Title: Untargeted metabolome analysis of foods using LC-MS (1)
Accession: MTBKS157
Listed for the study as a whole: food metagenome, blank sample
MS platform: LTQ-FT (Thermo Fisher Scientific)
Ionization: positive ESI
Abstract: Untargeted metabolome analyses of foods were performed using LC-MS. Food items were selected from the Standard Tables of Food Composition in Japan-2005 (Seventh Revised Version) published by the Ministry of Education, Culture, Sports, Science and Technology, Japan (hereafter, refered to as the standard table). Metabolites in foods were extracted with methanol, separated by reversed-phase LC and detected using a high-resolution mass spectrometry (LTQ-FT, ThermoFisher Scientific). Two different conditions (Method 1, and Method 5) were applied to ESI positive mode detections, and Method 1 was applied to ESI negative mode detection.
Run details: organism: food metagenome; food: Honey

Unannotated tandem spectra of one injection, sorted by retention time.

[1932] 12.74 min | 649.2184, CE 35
[631.752,61],[630.830,70],[619.130,135],[486.975,221],[486.163,351],[469.178,121],[450.338,53],[403.175,49],[324.923,1000],[324.252,40],[289.201,174],[253.069,167],[240.823,70]

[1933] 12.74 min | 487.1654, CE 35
[470.106,64],[434.053,54],[326.664,69],[325.929,1000],[324.919,628],[307.818,70],[289.911,140],[288.856,155],[273.195,40],[272.085,37],[271.118,53],[253.137,47],[198.942,31],[162.966,66]

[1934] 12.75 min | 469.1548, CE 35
[451.154,1000],[433.066,198],[402.854,250],[387.073,194],[384.866,151],[361.217,108],[338.817,88],[323.187,300],[307.181,259],[288.764,256],[271.078,128],[252.131,89],[234.960,265],[223.186,91]

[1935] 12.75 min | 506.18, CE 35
[488.307,770],[487.678,726],[470.241,422],[428.066,357],[417.465,355],[416.079,331],[404.351,234],[385.862,241],[379.856,267],[371.244,274],[344.152,1000],[343.178,437],[309.893,314],[309.281,324]

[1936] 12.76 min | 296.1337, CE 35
[282.235,269],[281.204,184],[278.132,1000],[268.937,585],[268.241,367],[254.017,455],[252.042,184],[250.216,139],[248.227,424],[236.100,225],[213.181,121],[212.143,203],[131.104,138],[129.089,206]

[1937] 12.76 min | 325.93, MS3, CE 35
[307.897,112],[289.808,1000],[271.977,112],[226.362,166],[223.820,80]

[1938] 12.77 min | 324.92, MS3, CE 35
[307.082,516],[288.845,1000],[144.514,387]

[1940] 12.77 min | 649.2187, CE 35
[631.433,101],[595.441,30],[504.819,62],[486.813,281],[469.001,35],[451.263,72],[433.373,54],[366.391,47],[324.951,1000],[307.017,67],[288.822,76],[271.141,56]

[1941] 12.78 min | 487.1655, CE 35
[470.481,94],[469.876,123],[452.170,226],[439.910,67],[398.196,44],[326.086,1000],[324.946,713],[308.168,106],[290.073,120],[288.812,129],[272.055,68],[271.298,78],[258.892,73],[162.916,70]

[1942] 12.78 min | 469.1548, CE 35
[451.279,773],[433.227,658],[388.252,142],[340.351,317],[324.779,1000],[307.181,395],[289.148,255],[239.934,145],[235.169,193],[228.753,75],[223.037,184]

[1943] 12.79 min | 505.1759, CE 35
[488.007,1000],[463.374,54],[446.718,114],[428.382,70],[391.138,81],[335.808,52],[326.192,149],[310.846,73],[270.032,64],[260.077,73],[247.046,128],[223.279,68],[191.070,109],[173.041,56]

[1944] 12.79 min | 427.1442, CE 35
[397.401,104],[391.186,159],[373.381,111],[366.365,80],[324.870,939],[306.964,199],[297.314,297],[288.859,319],[264.937,1000],[263.753,173],[229.010,298],[225.827,107],[198.941,150],[172.864,96]

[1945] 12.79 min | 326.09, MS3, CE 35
[315.862,592],[290.230,699],[279.090,404],[259.824,1000],[145.679,732]

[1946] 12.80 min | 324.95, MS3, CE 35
[307.170,1000],[288.677,348],[271.237,443],[145.121,332],[132.766,526]

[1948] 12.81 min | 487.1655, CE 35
[460.034,66],[456.996,34],[451.992,121],[427.985,25],[401.394,37],[325.992,919],[325.012,1000],[308.297,64],[307.245,160],[290.057,164],[289.038,252],[271.902,83],[259.996,25],[163.943,23]

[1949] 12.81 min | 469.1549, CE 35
[451.154,714],[433.023,147],[387.260,44],[324.998,1000],[307.004,505],[305.176,54],[288.866,413],[272.237,77],[270.892,151],[263.006,68],[257.931,49],[246.842,83],[145.001,129],[138.980,45]

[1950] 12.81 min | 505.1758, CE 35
[488.225,1000],[439.519,165],[410.130,193],[396.450,39],[390.260,314],[359.710,106],[344.018,213],[296.355,48],[253.931,165],[229.943,182],[192.090,103]

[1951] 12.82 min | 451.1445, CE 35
[432.977,326],[415.115,237],[397.179,138],[391.315,103],[384.936,56],[288.925,1000],[270.924,705],[258.941,101],[253.161,275],[241.033,990],[221.073,149],[212.915,547],[184.985,70],[163.001,233]

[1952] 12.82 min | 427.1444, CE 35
[409.478,95],[408.306,366],[373.241,155],[360.394,133],[324.986,292],[284.851,117],[273.168,102],[268.255,137],[264.841,1000],[246.815,222],[241.034,120],[229.192,170],[211.130,182],[181.125,245]

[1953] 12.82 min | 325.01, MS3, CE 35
[307.159,1000],[294.984,323],[163.140,299]

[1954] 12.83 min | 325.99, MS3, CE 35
[307.993,349],[290.162,1000],[288.946,154],[272.152,118],[266.632,94],[259.630,353],[254.177,90],[145.598,124],[127.927,94],[127.071,225]

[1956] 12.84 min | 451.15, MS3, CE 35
[289.029,1000],[136.311,667]

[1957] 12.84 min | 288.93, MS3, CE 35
[252.860,287],[242.896,339],[222.997,555],[214.682,449],[213.048,1000],[173.078,446],[163.038,569],[145.138,243],[127.152,134]

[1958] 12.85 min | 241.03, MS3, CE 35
[222.945,187],[212.801,664],[195.060,1000],[173.185,275],[163.212,260],[129.005,100],[126.913,192],[117.132,74],[98.799,40],[96.882,92]

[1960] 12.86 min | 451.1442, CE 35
[433.262,122],[432.419,142],[415.116,118],[397.250,90],[288.928,1000],[271.022,687],[258.932,61],[253.102,206],[240.951,722],[225.089,83],[213.039,309],[184.971,78],[162.926,241],[144.879,229]

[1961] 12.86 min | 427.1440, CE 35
[409.058,1000],[399.158,162],[390.651,131],[381.446,390],[373.147,141],[368.994,197],[363.289,119],[349.185,176],[325.303,497],[271.132,385],[265.111,896],[228.853,250],[211.193,129],[178.888,123]

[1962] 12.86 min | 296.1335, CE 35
[281.150,290],[279.181,454],[278.174,1000],[277.050,299],[269.129,913],[267.833,682],[255.149,373],[250.105,207],[239.966,644],[232.970,220],[226.986,436],[223.137,216],[217.184,366],[202.113,217]

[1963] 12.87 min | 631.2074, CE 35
[612.992,613],[612.039,175],[486.902,244],[468.998,1000],[450.944,699],[433.029,287],[414.969,116],[403.086,118],[396.683,158],[324.884,871],[307.004,548],[289.003,194],[288.311,125],[271.012,265]

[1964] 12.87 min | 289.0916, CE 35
[271.141,1000],[269.957,54],[259.063,85],[253.037,395],[243.132,144],[240.966,66],[229.033,71],[224.962,57],[223.063,76],[211.043,89],[198.991,70],[193.071,62],[144.991,119],[126.991,149]

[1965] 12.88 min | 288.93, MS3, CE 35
[243.055,234],[213.338,354],[186.840,253],[181.162,767],[165.179,1000],[147.014,497],[127.040,219]

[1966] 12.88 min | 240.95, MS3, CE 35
[223.165,515],[212.920,748],[205.074,76],[198.655,191],[195.094,1000],[180.837,136],[172.816,54],[163.100,352],[154.917,189],[145.038,176],[127.027,106],[116.837,94],[98.907,77],[96.973,295]

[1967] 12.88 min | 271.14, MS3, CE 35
[253.051,1000],[243.204,258],[235.271,222],[234.508,192],[225.237,115],[223.155,145],[192.948,219],[181.202,132],[163.001,124],[154.869,95],[151.152,106],[146.971,101],[142.969,115],[111.042,111]

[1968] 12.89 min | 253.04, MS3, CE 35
[235.088,1000],[225.185,172],[207.050,180],[204.929,849],[197.041,231],[193.331,371],[188.763,227],[174.838,237],[150.995,267],[127.092,281],[124.922,260],[110.909,165],[84.925,165],[78.876,242]

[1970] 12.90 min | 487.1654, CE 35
[469.093,68],[451.375,36],[450.726,51],[324.986,1000],[306.672,45],[288.918,325],[270.913,33],[259.029,38],[162.959,78]

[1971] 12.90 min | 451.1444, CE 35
[433.165,275],[432.156,52],[415.012,103],[397.046,87],[379.370,100],[373.024,137],[288.984,841],[270.946,613],[259.143,61],[253.014,222],[241.007,1000],[225.016,168],[213.020,313],[162.925,167]

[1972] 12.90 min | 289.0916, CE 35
[271.083,1000],[260.979,67],[253.075,422],[246.963,69],[243.228,164],[240.994,104],[229.048,113],[225.025,50],[223.006,105],[213.066,56],[211.111,99],[199.152,70],[144.966,116],[126.957,192]

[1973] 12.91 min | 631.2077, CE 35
[613.312,517],[612.530,291],[547.221,179],[486.198,186],[469.283,453],[468.507,554],[450.748,347],[433.233,184],[432.467,192],[324.902,1000],[307.075,751],[288.792,689],[271.119,349],[241.155,175]

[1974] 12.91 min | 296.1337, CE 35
[279.179,163],[278.152,1000],[277.247,193],[269.244,607],[268.277,634],[251.203,266],[241.192,97],[236.164,217],[233.204,150],[232.038,138],[217.222,120],[207.203,103],[206.166,133],[174.101,114]

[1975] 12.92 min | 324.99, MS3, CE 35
[307.130,132],[288.797,1000],[271.156,254],[258.723,281],[162.854,155],[144.552,35]

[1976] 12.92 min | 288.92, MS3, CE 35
[243.126,299],[241.047,1000]

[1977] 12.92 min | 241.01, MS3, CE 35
[223.319,34],[213.182,240],[205.138,67],[195.048,1000],[173.304,32],[152.720,38],[117.038,52],[115.025,21],[101.034,64],[98.887,60],[96.814,117]

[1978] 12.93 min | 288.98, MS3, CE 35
[271.192,695],[243.152,489],[222.934,1000],[213.115,437],[126.888,339],[108.779,821]

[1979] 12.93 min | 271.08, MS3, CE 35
[254.381,107],[253.067,1000],[243.195,256],[227.313,66],[213.065,98],[211.004,79],[205.218,74],[189.100,126],[185.119,60],[180.990,76],[169.125,142],[165.083,90],[152.904,58],[126.953,331]

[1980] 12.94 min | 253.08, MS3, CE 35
[238.080,291],[235.131,1000],[223.287,473],[207.356,817],[181.006,237],[176.991,303],[166.986,438],[164.949,255],[163.039,552],[148.706,370],[136.755,270],[133.283,269],[124.872,556],[109.106,260]

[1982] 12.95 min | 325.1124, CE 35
[307.039,133],[288.867,1000],[271.017,255],[258.864,162],[252.977,66],[247.086,32],[241.010,26],[216.959,36],[162.924,154],[144.934,89],[134.991,23],[126.912,41]

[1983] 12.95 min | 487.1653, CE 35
[469.118,54],[451.170,53],[325.048,1000],[307.101,24],[306.316,37],[289.002,255],[288.344,47],[271.138,68],[257.316,29],[163.035,24]

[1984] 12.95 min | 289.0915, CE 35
[271.138,1000],[260.966,119],[253.066,457],[242.970,171],[240.983,78],[235.003,64],[229.036,104],[225.049,76],[222.974,110],[215.038,67],[211.023,127],[206.985,107],[145.009,171],[126.906,220]

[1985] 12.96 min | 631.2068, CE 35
[613.057,747],[595.012,366],[577.272,109],[486.900,353],[468.845,918],[450.834,331],[432.908,334],[415.233,123],[402.932,113],[324.935,1000],[307.064,637],[288.973,366],[271.070,298],[253.127,105]

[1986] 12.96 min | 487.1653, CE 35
[471.062,832],[446.456,278],[401.161,126],[363.191,173],[359.210,98],[327.034,1000],[326.032,375],[325.007,405],[290.748,130],[290.138,100],[289.288,143],[272.994,132],[270.913,200],[259.257,119]

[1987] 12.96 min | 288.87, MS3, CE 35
[271.078,1000],[261.250,77],[253.160,847],[242.726,142],[241.238,86],[235.053,71],[211.026,91],[202.947,129],[198.914,153],[187.016,135],[171.173,123],[162.772,81],[145.026,156],[114.820,99]

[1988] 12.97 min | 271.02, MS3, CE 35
[253.090,775],[241.130,1000],[235.125,236],[224.990,238],[223.016,83],[207.140,82],[180.999,100],[178.822,82],[164.884,94],[144.848,173],[141.086,105],[126.946,294],[110.935,112],[109.002,132]

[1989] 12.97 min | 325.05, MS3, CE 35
[288.975,1000],[270.854,398],[258.682,337],[253.065,981],[241.021,99],[174.487,179],[162.968,508]

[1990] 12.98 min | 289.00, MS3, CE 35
[252.931,338],[222.806,1000],[211.034,864]

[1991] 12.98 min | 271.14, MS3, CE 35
[253.160,1000],[243.278,320],[241.228,189],[235.095,277],[229.128,133],[225.207,420],[215.278,108],[205.199,101],[201.334,173],[195.102,120],[193.156,163],[183.193,104],[127.060,473],[83.045,158]

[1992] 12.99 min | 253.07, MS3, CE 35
[234.938,459],[225.084,227],[223.153,1000],[211.327,309],[205.248,393],[193.190,406],[189.118,926],[165.125,356],[159.279,643],[146.916,516],[127.160,603],[124.881,575],[120.945,632],[109.101,462]

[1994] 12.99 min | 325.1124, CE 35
[307.043,139],[288.823,1000],[270.958,224],[258.852,154],[258.051,22],[253.003,70],[247.029,34],[241.021,24],[228.996,26],[222.924,23],[216.856,38],[162.842,155],[144.922,82],[127.000,49]

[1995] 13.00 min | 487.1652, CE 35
[469.003,48],[451.101,52],[325.018,1000],[307.041,104],[288.884,247],[270.891,72],[217.002,60],[162.998,21]

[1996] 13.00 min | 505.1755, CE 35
[488.393,163],[487.145,1000],[445.149,356],[389.366,219],[381.290,190],[377.949,210],[342.216,302],[325.393,210],[324.736,180],[288.256,174],[285.175,348],[279.329,173],[271.068,397],[253.187,162]

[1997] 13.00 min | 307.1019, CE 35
[289.036,1000],[278.988,60],[271.079,214],[265.143,53],[260.958,194],[252.991,138],[242.959,65],[229.111,262],[205.178,47],[198.971,140],[178.931,48],[163.003,124],[145.111,125],[129.936,46]

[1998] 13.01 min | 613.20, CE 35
[567.302,323],[484.029,239],[478.861,139],[469.109,209],[454.305,348],[443.115,490],[434.462,145],[432.970,718],[380.388,242],[324.040,110],[289.019,1000],[270.743,555],[261.052,200],[200.965,208]

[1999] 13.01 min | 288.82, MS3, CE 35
[271.191,1000],[253.050,499],[252.448,121],[243.047,125],[229.062,138],[225.109,129],[223.147,94],[211.068,81],[198.879,215],[188.887,106],[162.697,134],[144.981,165],[142.906,64],[126.957,108]

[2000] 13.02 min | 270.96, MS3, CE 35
[253.068,1000],[241.193,988],[235.116,297],[222.979,240],[217.088,148],[193.078,314],[189.259,145],[181.163,232],[173.058,111],[153.082,124],[148.645,96],[147.063,135],[127.101,492],[96.778,96]

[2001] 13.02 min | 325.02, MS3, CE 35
[306.970,109],[289.014,1000],[270.816,437],[258.761,47],[235.043,64],[184.715,36],[127.006,90],[93.054,125]

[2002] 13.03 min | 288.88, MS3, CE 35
[172.856,617],[154.859,1000]

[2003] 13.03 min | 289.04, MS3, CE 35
[271.210,1000],[261.232,281],[259.018,129],[247.194,150],[241.006,121],[231.266,129],[230.225,163],[229.075,394],[203.144,155],[199.181,285],[165.159,127],[142.970,179],[128.794,316],[116.682,130]

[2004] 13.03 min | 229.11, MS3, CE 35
[210.883,763],[200.967,902],[183.176,1000],[138.821,616],[94.926,448]

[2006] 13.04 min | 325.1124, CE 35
[307.098,147],[288.909,1000],[288.255,155],[271.032,280],[259.043,136],[258.241,59],[252.931,80],[246.969,28],[240.836,32],[229.106,25],[216.986,38],[162.870,146],[144.943,88],[126.953,49]

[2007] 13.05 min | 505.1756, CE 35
[487.193,207],[486.387,1000],[469.266,232],[457.405,215],[445.355,126],[443.288,272],[399.026,105],[395.121,105],[379.213,144],[376.136,218],[343.177,260],[325.098,309],[324.174,221],[174.862,114]

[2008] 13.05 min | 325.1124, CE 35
[308.146,132],[307.381,47],[290.060,1000],[289.301,137],[272.000,250],[259.776,167],[258.820,29],[254.121,48],[247.974,52],[229.989,31],[163.925,117],[163.002,86],[145.972,45],[128.103,31]

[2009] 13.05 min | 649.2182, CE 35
[632.033,375],[631.305,179],[614.133,137],[539.306,77],[488.302,126],[470.232,83],[460.401,70],[363.762,114],[326.054,264],[325.030,1000],[307.171,162],[289.894,83],[289.172,99],[241.043,72]

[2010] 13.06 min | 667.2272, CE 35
[649.281,906],[648.396,769],[638.465,150],[612.802,119],[608.303,151],[505.171,268],[504.493,213],[486.917,332],[486.228,358],[456.807,104],[415.218,120],[324.934,1000],[288.868,107],[270.795,104]

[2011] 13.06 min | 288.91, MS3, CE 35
[270.964,1000],[260.984,106],[253.022,634],[240.942,77],[228.976,120],[225.071,141],[222.889,82],[211.157,289],[207.063,78],[202.846,105],[195.131,83],[144.778,102],[135.038,72],[127.030,134]

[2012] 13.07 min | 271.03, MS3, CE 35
[253.086,885],[241.104,1000],[234.963,427],[225.211,160],[223.324,135],[193.012,153],[181.054,219],[177.053,231],[165.085,347],[150.779,138],[145.070,180],[140.935,101],[126.876,161],[96.722,117]

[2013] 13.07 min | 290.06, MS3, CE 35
[253.992,1000],[224.102,291],[206.351,133]

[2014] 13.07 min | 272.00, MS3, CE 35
[254.171,606],[244.042,814],[242.333,959],[226.249,436],[193.754,950],[127.993,1000],[111.820,678],[100.870,546],[80.991,224]

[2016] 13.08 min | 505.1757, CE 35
[487.032,1000],[486.390,214],[483.444,72],[469.737,114],[451.177,83],[438.054,67],[397.298,67],[371.040,72],[361.180,86],[357.355,176],[343.264,102],[325.944,71],[324.919,477],[223.210,263]

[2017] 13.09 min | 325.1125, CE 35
[308.238,222],[289.799,1000],[272.062,165],[269.241,96],[260.012,99],[259.115,72],[217.963,66],[199.980,64],[163.950,63],[162.896,52],[145.983,92],[144.964,37],[127.975,31],[127.075,43]

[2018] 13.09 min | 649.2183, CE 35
[632.240,875],[631.440,211],[613.801,246],[596.145,194],[585.730,174],[552.407,279],[488.447,182],[469.230,171],[326.007,1000],[324.840,994],[297.335,163],[290.121,387],[289.030,267],[271.117,208]

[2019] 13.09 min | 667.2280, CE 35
[649.137,864],[648.328,1000],[631.321,129],[630.717,148],[613.336,136],[577.272,115],[504.930,530],[504.250,115],[487.316,569],[486.452,240],[343.129,330],[325.112,527],[288.735,166],[234.924,120]

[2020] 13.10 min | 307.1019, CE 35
[289.052,1000],[278.942,194],[271.153,464],[261.125,141],[252.952,167],[243.140,107],[241.168,118],[229.041,115],[219.220,161],[217.120,106],[202.957,82],[199.124,161],[194.956,92],[145.027,81]

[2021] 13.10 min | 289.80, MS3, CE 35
[272.153,1000],[244.037,212],[224.181,521],[199.804,370],[170.146,910],[127.558,260]

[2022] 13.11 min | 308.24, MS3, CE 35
[290.138,1000],[272.175,579],[260.302,168],[252.135,148],[248.200,294],[244.299,674],[241.897,137],[234.066,256],[229.025,256],[218.077,291],[199.838,70],[199.176,216],[189.895,436]

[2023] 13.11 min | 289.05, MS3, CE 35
[271.149,1000],[261.024,141],[253.215,189],[245.296,105],[243.074,257],[228.896,104],[225.039,303],[215.029,93],[210.801,135],[197.109,79],[173.037,121],[163.003,123],[147.117,164],[145.034,132]

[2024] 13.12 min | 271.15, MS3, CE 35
[225.033,648],[223.414,362],[211.137,796],[209.418,194],[199.002,136],[192.885,378],[89.973,1000]

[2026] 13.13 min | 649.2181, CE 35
[631.069,36],[534.313,34],[487.329,246],[486.198,100],[470.218,62],[419.137,139],[361.025,70],[324.959,1000],[305.156,37],[289.134,173],[271.060,180],[259.157,71],[223.110,54],[199.106,45]

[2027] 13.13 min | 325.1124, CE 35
[308.056,203],[289.971,1000],[289.142,66],[271.951,175],[260.067,102],[253.974,95],[248.121,21],[229.963,26],[163.890,54],[162.867,145],[146.068,34],[144.935,23],[127.975,28]

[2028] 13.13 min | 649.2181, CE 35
[632.483,416],[631.534,602],[588.495,276],[533.130,101],[488.035,214],[486.956,377],[468.861,109],[434.290,102],[363.994,125],[326.004,1000],[324.836,582],[288.873,219],[241.219,87],[223.052,88]

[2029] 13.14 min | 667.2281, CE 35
[649.171,728],[648.451,1000],[631.407,158],[513.291,80],[504.959,217],[487.530,115],[486.884,468],[486.208,231],[469.092,157],[343.092,387],[324.937,979],[288.823,310],[269.134,82],[199.089,98]

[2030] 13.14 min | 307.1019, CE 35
[289.019,1000],[279.159,88],[271.222,239],[260.973,177],[253.061,137],[247.118,66],[243.050,185],[241.117,130],[229.021,189],[216.941,90],[210.950,122],[172.970,82],[162.892,71],[153.108,69]

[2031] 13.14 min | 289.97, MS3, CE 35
[272.224,1000],[230.485,114],[203.953,181],[203.197,142],[195.190,135],[133.073,189]

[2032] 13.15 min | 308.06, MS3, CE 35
[259.614,222],[246.430,339],[242.172,446],[230.041,413],[226.039,436],[224.322,1000],[200.281,530],[168.940,222],[144.100,386]
